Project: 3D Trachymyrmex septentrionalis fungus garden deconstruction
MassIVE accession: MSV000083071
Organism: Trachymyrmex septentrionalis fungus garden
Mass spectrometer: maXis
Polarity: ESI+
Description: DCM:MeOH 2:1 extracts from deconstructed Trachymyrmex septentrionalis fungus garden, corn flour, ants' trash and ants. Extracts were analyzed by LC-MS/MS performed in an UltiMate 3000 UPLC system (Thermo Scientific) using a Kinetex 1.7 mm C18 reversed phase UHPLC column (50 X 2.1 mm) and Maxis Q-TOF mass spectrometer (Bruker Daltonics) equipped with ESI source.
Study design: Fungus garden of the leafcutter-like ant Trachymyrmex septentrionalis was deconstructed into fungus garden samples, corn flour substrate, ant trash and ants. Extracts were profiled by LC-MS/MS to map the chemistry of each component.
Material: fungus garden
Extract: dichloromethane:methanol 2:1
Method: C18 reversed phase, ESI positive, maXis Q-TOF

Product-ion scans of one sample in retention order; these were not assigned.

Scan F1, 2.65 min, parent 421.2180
high:
133.0504 276.1439 262.1294 144.1026
mid:
258.1336 149.0728 363.1600 180.0657 98.0982 134.0536 293.1161 223.0523 405.1686 224.0595
low:
187.1060 221.0728 159.0935 126.0550 277.1514 136.0766 102.0579 263.1344 243.1613 167.0918 152.0757 178.0471 265.1143 290.0953 102.0386 331.2241 190.0687 213.1314 193.1051 259.1362 231.1165 244.1249

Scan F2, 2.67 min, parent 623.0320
high:
540.0056 623.0310
mid:
477.9899 558.0168 475.9927 393.9699 455.9860 413.9765 415.9719 331.9537 541.0078
low:
351.9600 289.9429 457.9828 353.9551 395.9662 478.9882 559.0212 291.9380 290.9288 287.9471 269.9370 329.9578 352.9449 373.9623 333.9487

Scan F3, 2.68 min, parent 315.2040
high:
202.1086 102.0922 246.1317
mid:
123.1192 189.0782 302.1924 260.0580 184.1736 203.1143 313.2089
low:
216.1235 156.1058 229.1264 145.0551 146.0586 193.1394 101.0201 128.1102 247.1381 303.1929 103.0600 142.1114 201.1201 158.1221 173.1311 189.1248 188.1255 228.1303 116.0742 156.0828 197.0863 278.1629 315.2045 241.0724 221.1418 162.0770

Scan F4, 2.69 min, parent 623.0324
high:
540.0059 623.0320
mid:
477.9891 558.0172 475.9927 393.9695 455.9879 413.9768 415.9720 541.0090 331.9550
low:
351.9599 457.9835 289.9430 353.9553 478.9861 287.9477 291.9383 333.9489 373.9615 329.9568 290.9264 559.0183

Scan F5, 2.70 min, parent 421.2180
high:
133.0507 262.1291 276.1448 144.1023
mid:
363.1623 258.1334 244.1176 98.0980 277.1448 130.0894
low:
161.0473 263.1337 230.1408 134.0554 158.1195 243.1719 187.1098 216.1239 364.1684 120.0788 115.0434 220.0955 119.0355 194.0673 197.1613 145.1059 141.1033 277.0944 259.1428 294.0599 331.2130 332.2351 234.1012 201.1234 226.1070 336.2042

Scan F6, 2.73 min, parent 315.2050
high:
202.1078 246.1321
mid:
123.1186 102.0924 302.1979 260.0615 145.0491 189.0763 186.1214 99.0423 136.0810 146.1215 313.1935 112.1172 123.0783 103.0967 156.1006 170.0794 128.1093 189.0571
low:
199.1105 202.0672 241.1266 261.0624 102.0322 247.1452 223.1595 163.1238 109.0652 226.1599 173.1244 201.1262 206.1025 232.1192 165.1141 197.1424

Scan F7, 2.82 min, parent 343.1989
high:
202.1082
mid:
145.0505 123.1197
low:
203.1122 187.1462 199.1835 116.0724 228.1244 324.2232 102.0938 239.1187 129.1026 227.1805 284.1964 255.1211 124.1253 240.1217 204.1133 341.1527 133.0562 298.1977 110.0757 162.0751 99.0462 179.0921 184.0601 213.0959

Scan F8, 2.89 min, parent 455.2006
high:
262.1289 133.0510 239.0888
mid:
244.1184 452.2149 263.1314
low:
178.0854 130.0873 216.1217 144.0997 213.1264 226.1112 245.1229 455.1980 136.0749 453.2224 115.0377 161.0492 277.1525 240.0958 153.0671 197.1291 228.1379 264.1259 202.1073 134.0534 173.1290 132.0803 182.0691 133.1001 253.1642 110.0718 120.0795 341.1768 132.0668 130.0564

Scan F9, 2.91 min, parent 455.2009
high:
262.1294 239.0896 133.0517
mid:
244.1188 144.1021 263.1356 161.0443 178.0867
low:
130.0880 136.0753 240.0944 132.0792 245.1221 215.1354 201.1248 134.0526 452.2192 115.0408 229.1133 171.0768 179.0410 394.2281 130.0644 181.0709 234.1301 253.1752 116.0713 202.1088 192.1080 203.1226 128.0730 211.1070 129.1050 293.1145 157.0602 140.0707

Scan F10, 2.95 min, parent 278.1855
high:
202.1068
mid:
123.1184 258.1683 120.0826 216.1227 159.0675 145.0495 102.0947
low:
140.1443 99.0461 217.1069 115.0415 217.1219 171.1274 228.1248 259.1796 111.0437 203.1147 107.0884 160.0671 191.0801 124.1178 233.1345 156.0158 161.0680 166.0880 110.0732 95.0822 166.0646 239.0903 199.1057 137.0959 126.0564 154.0558 209.0976 151.0756

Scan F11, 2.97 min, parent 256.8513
high:
202.1083 102.0932 145.0505
mid:
123.1169 203.1098
low:
245.1506 227.1415 184.1704 103.0959 228.1234 124.1225 128.1076 169.0956 146.0568 184.0727 229.1275 194.1190 162.0813 101.0282 173.1309 99.0474 241.0417 193.1321 162.0652 95.0747 121.0895 110.0749 143.0966 179.0668 130.0692 129.1051 115.0958 144.9603 186.1060 237.1030 104.1047

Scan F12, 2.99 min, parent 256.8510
high:
202.1072 102.0930 123.1185
mid:
145.0506 162.0775 203.1123
low:
103.0977 121.0986 193.1367 228.1212 99.0447 128.1082 245.1472 101.0237 147.0567 184.1661 146.0533 165.1245 116.1082 122.0968 136.0764 227.1397 120.0816 166.1588 127.1200 109.1049 135.1203 157.1152 170.0807 97.0665 246.1517 124.1105

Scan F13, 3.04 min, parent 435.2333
high:
133.0508 276.1442
mid:
266.0817 258.1323 144.1040 202.1080
low:
123.1172 277.1488 312.0848 134.0532 259.1321 120.0824 102.0931 165.0190 257.1890 267.0851 240.1205 98.0976 115.0406 145.0480 110.0751 164.0374 274.1256 201.1257 285.1896 98.0072 167.0242 265.1402 191.1149 199.1110

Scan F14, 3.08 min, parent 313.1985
high:
313.1989 311.1834
mid:
120.0819
low:
295.1940 296.1889 132.0833 103.0550 288.1994 189.0470 260.0713 211.0869 123.0870 253.1670 158.1220 198.1144 251.1114 102.0948 145.0527 206.9471 110.0695 121.0856 128.1044 130.9789 136.0354 245.1151 202.1685 230.1002 186.1191 107.0874 151.0869 183.0555 135.0863 148.0800 215.1027 134.9971 182.0052

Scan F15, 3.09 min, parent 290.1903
high:
202.1077
mid:
145.0503 123.1168 102.0935 228.1274
low:
284.1855 227.1371 143.0987 245.1506 203.1128 159.0687 227.1165 162.0758 184.1320 120.0812 184.1661 128.1066 169.0968 133.0501 177.0064 146.0514 216.1235 184.1004 95.0865

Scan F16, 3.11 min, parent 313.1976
high:
311.1854
mid:
313.1973 202.1050
low:
120.0803 123.1196 181.0861 251.1492 123.0852 149.0743 175.1174 121.0682 183.0669 165.1271 215.0001 149.0224 220.1046 238.0930 295.1910 234.1462 232.1322 178.0843 159.1232 170.0595 214.0917 262.1667 101.0264 147.0737 175.0694 221.1346 153.1408 161.1237 297.1086 145.0618 169.1052 269.1682 279.1846

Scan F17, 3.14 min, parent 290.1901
high:
202.1088
mid:
145.0504 123.1197 102.0936
low:
203.1143 284.1886 95.0902 142.0895 216.1273 101.0236 120.0853 245.1498 227.1450 126.0599 159.0767 228.1357 146.0551 124.1214 136.0721 193.1407 143.0969 156.1020 192.1071 128.1098 258.1672 130.0968 205.0750 103.0979 131.0772 110.0726 184.1687 132.0802 187.1098 201.1230

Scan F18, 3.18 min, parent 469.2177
high:
133.0508 276.1441
mid:
258.1324 277.1481
low:
178.0840 259.1384 144.1036 161.0482 291.1725 98.0993 230.1390 215.1432 173.0919 202.0706 213.1249 144.0612 136.0768 172.1107 368.1706 134.0558 197.1325 242.1608 170.0685 243.1467 103.0401 225.1108 200.0528 185.1312 208.0926 115.0434 214.1564 120.0772 185.0951 278.1519 274.0850

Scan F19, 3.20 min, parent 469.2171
high:
276.1456 133.0504
mid:
258.1334 144.1022 277.1495
low:
230.1395 120.0809 178.0850 189.1088 134.0561 240.1206 98.0987 159.0901 115.0429 235.1121 259.1364 110.0738 161.0478 188.0690 166.0859 230.1078 196.0936 223.1555 237.1877 455.1463 116.0712 253.0932 136.0771 199.1815 260.0886 228.1414 304.0418 205.1010 179.0891 185.0961 196.0715

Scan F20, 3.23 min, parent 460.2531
high:
102.0934
mid:
460.2557 123.1184 201.1210 128.1113 184.1730
low:
145.0505 207.1108 159.0678 136.0762 120.0801 229.1478 231.0826 99.0450 197.1291 236.0683 244.1153 302.1950 246.1328 115.0368 202.1126 169.1350 243.0964 103.0951 133.0484 201.0697 339.2040 327.1295 187.0550 225.0621 235.0660 217.0829 422.1919 211.1475 154.1354 160.0622

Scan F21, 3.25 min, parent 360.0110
high:
199.1805 202.1087 200.0897 341.1909 239.1601
mid:
169.0985 262.1209 110.0745 129.0533 120.0843 95.0889 253.0802 135.1241 247.1334 324.2208 248.0541 245.1802 313.1983 146.1180 144.1025 123.0875 136.0736 211.1039 250.0850 151.0942 270.9881 285.1853 122.0204 188.1188 195.1236 251.1317 272.1275 358.1690 298.1031 249.1141 328.0951

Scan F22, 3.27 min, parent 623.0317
high:
623.0310 540.0059
mid:
477.9888 558.0159 475.9937 393.9704 455.9870 415.9715 413.9755 541.0085 331.9544
low:
351.9599 289.9429 457.9831 269.9367 290.9278 373.9639 353.9558 559.0195

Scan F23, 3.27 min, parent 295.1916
high:
202.1071
mid:
216.1245 123.1186 145.0506 245.1552 159.0639 227.1359 162.0782 217.1288
low:
228.1240 143.0964 101.0205 242.1348 121.1001 293.1801 209.1189 285.1322 156.1042 183.0660 203.1056 144.0618 184.1313 242.1949 246.1505 149.0648 133.0663 116.0620 246.1288 195.1484 291.0435 102.0894 187.1085 242.0723 181.0533 171.0241 180.0766

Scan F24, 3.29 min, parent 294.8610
high:
202.1077
mid:
216.1220 123.1192 145.0519 245.1484 102.0942 159.0644 293.1688
low:
162.0751 284.1761 169.0984 217.1292 203.1124 184.1310 228.1286 144.0684 203.0524 143.0903 229.1238 202.0782 156.0978 227.1414 180.0407 120.0827 146.0581 160.0723 209.1196 128.0969 113.0622 285.1741 111.0764 131.0116 157.0575 242.1409 116.1112 113.0747

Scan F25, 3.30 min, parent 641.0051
high:
602.0241
mid:
603.0261 639.3466 344.1679 262.1233
low:
582.0264 377.1836 442.1905 518.0008 283.1475 310.1701 185.0957 562.0029 414.1969 411.2439 391.1377 213.1212 201.1195 234.1083 140.0644 142.0548 203.0627 278.0959 446.2351 510.3405 299.1640 169.0927 403.2005 441.2476 595.2504 133.0561 207.0788 226.1270 235.1156 275.1669 227.1231

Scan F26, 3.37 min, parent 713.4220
high:
216.1231 298.2006
mid:
713.4208 159.0700 499.3036 217.1273 285.1849
low:
299.2057 123.1197 276.1424 166.1577 242.1420 459.2730 199.0995 425.2140 500.3130 321.1344 346.1509 216.0869 283.1078 166.0857 243.1097 174.0785 710.3507 526.3259 102.0936 338.2031 319.1412 535.7825 95.0825 202.1087 203.1111 227.1770 243.1427 488.1584 359.1246

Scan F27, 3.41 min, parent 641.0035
high:
602.0261
mid:
353.2217 310.1785 352.2214 159.0920 601.9703 371.1828
low:
213.1212 582.0093 133.0501 327.1854 334.1565 339.2008 343.1490 185.1590 604.0220 138.0570 472.1468 229.1226 223.1812 410.0912 192.0634 500.1729 205.0163 185.0907 190.0526 220.0689 487.3232 340.1810 634.9783 336.1662 457.1817 262.1269 195.0365 367.0469 398.1922

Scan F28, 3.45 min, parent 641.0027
high:
602.0215
mid:
603.0305 276.1423
low:
639.3199 201.1228 310.1264 275.1404 539.9918 604.0350 637.9793 582.0171 517.9901 518.0216 262.1385 411.2343 286.1665 351.1559 548.2275 124.0800 122.0296 318.1353 471.2593 369.1308 334.1036 206.0468 235.1260 270.1778 302.1707 342.1647 286.2137 307.1747 120.0848 282.1304 110.0747 319.1401 180.1007

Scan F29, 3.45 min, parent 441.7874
high:
216.1229 202.1069
mid:
102.0912 159.0674 245.1454 285.1855 284.1853 123.1160 385.2717 145.0536 324.2219 327.2246 184.1739 302.1939 217.1239 251.1432 171.0242 185.1745 109.0653 133.0509 350.2209
low:
334.7267 201.1248 228.1280 246.1283 144.0645 203.1308 158.1111 215.1425 180.1025 120.0803 298.2034 198.1024 219.2165 267.1291 360.1642

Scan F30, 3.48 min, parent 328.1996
high:
202.1061
mid:
216.1228 145.0501 123.1210 245.1470 227.1434 324.2178
low:
159.0662 217.1230 203.1115 143.0993 201.1262 265.0688 110.0780 284.1785 102.0907 294.1829 146.1243 169.1013 95.0895 285.1808 111.0475 156.1010 141.1165 246.1512 126.0781 299.1946 184.0880 217.1549 310.1314 315.1876 157.1433 243.0971 245.1169 163.1127 293.1624

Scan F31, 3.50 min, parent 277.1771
high:
178.0494 234.1120 166.0515
mid:
277.1763 202.1047 186.1063 127.0341 185.1022 99.0476
low:
191.0818 251.1241 203.0723 102.0938 123.1142 157.0711 110.0519 116.1086 164.0316 139.0596 249.0991 207.0919 159.0163 149.0636 152.0376 233.0285 233.0695 135.0473 108.0815 145.0437 249.1262 252.1164 123.0480 133.0666 174.0852 192.0861 201.9158

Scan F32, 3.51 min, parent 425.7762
high:
202.1073
mid:
284.6863 123.1196 284.1867 324.2123 162.0775 227.1468 216.1257 159.0659 201.1272 425.7781 285.1823 215.1254 184.0979
low:
145.0536 384.7338 331.2195 120.0783 367.2518 393.2690 245.1505 102.0917 236.1686 149.0531 184.1286 424.2037 121.0871 228.1737 394.1791 385.2499 143.0939 153.0770 99.0842 171.0853 136.0749 164.1128

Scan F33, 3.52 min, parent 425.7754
high:
202.1090
mid:
123.1185 284.1873 285.1846 145.0505
low:
245.1479 384.7414 276.1410 228.1244 203.1115 295.1169 327.2185 367.2584 246.1561 133.0502 199.1013 277.1026 162.0774 324.2138 120.0835 198.1513 146.0573 329.2234 103.0950 409.2690 223.0891 333.1787 196.0971 140.0310 144.0683 156.1028 109.0384 345.2328 167.9526 332.2327 227.1375

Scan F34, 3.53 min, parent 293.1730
high:
202.1067
mid:
102.0931 123.1180 145.0497 216.1232 159.0657 99.0469
low:
245.1504 203.1099 170.0807 217.1264 293.1700 140.1464 246.1359 115.0406 103.0974 107.0844 184.0893 228.1255 122.0874 126.0547 285.1900 169.1007 227.1402 129.1150 189.0208 242.1268 171.1210 291.1649 103.0596 227.0931 127.0476 171.0192 289.0862 147.0564 185.1735

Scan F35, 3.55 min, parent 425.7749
high:
202.1080
mid:
123.1192 285.1862 203.1090 250.0693 425.7708 182.0402 284.1887 295.1046 184.0888 184.1336 245.1500
low:
384.7293 209.1093 291.1575 169.1423 258.1683 102.0934 166.1555 172.1415 185.1044 173.0830 179.1040 367.2700 354.0862 145.0555 187.0670 234.1166 124.1240 221.0394 315.1981 386.2606 402.2126 246.0827 166.0833 279.0872

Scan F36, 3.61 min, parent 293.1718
high:
202.1082 145.0511 102.0937 216.1225
mid:
123.1196 293.1729 159.0645 99.0457 203.1129
low:
227.1398 115.0407 245.1439 143.0875 103.0996 284.1780 242.1376 144.0629 170.0766 228.1295 124.1236 156.0693 215.0661 217.1320 272.1170 130.0581 211.1367 146.0541 199.1024 126.0523 160.0741 204.1127 157.1086 108.0944 127.0325 144.1126 127.0596

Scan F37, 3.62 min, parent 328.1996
high:
202.1077
mid:
216.1223 123.1188 145.0504 245.1518 284.1823 227.1414
low:
203.1082 126.0546 140.1459 275.0796 324.2289 159.0702 151.1190 168.0609 102.0954 116.1115 247.1714 146.0666 258.1735 184.0968 170.0845 171.0847 127.0321 143.0911 128.0341 287.1688 242.1501 276.0822 133.0493 223.1886 139.0932 180.1031 184.1323 230.0960 285.1479

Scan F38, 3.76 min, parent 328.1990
high:
202.1087
mid:
216.1229 145.0514 123.1163 159.0741 203.1109 245.1467 227.1386
low:
324.2141 95.0917 205.1205 217.1277 222.1088 99.0441 189.1720 208.0907 155.0147 184.0774 109.1041 140.1465 229.1045 185.0994 220.0274 242.1157 250.1540 119.0844 140.0695 218.1265 276.0907 156.1057 241.0702 268.2576 128.0420 171.1204 174.1433 182.0259

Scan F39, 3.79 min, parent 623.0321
high:
540.0064 623.0319
mid:
477.9887 558.0168 475.9937 393.9700 455.9870 415.9726 413.9772 541.0089 331.9553
low:
351.9602 289.9428 457.9833 478.9876 559.0200 353.9550 395.9657 373.9629 269.9384 290.9292 329.9569 287.9469 125.9930 333.9488

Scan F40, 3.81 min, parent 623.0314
high:
540.0064 623.0319
mid:
477.9895 558.0173 393.9707 475.9939 455.9869 413.9764 415.9714 331.9529 541.0089
low:
351.9587 457.9839 289.9436 353.9555 395.9651 287.9480 478.9888 290.9288 329.9576 291.9409 559.0176 373.9624 269.9396 311.9500
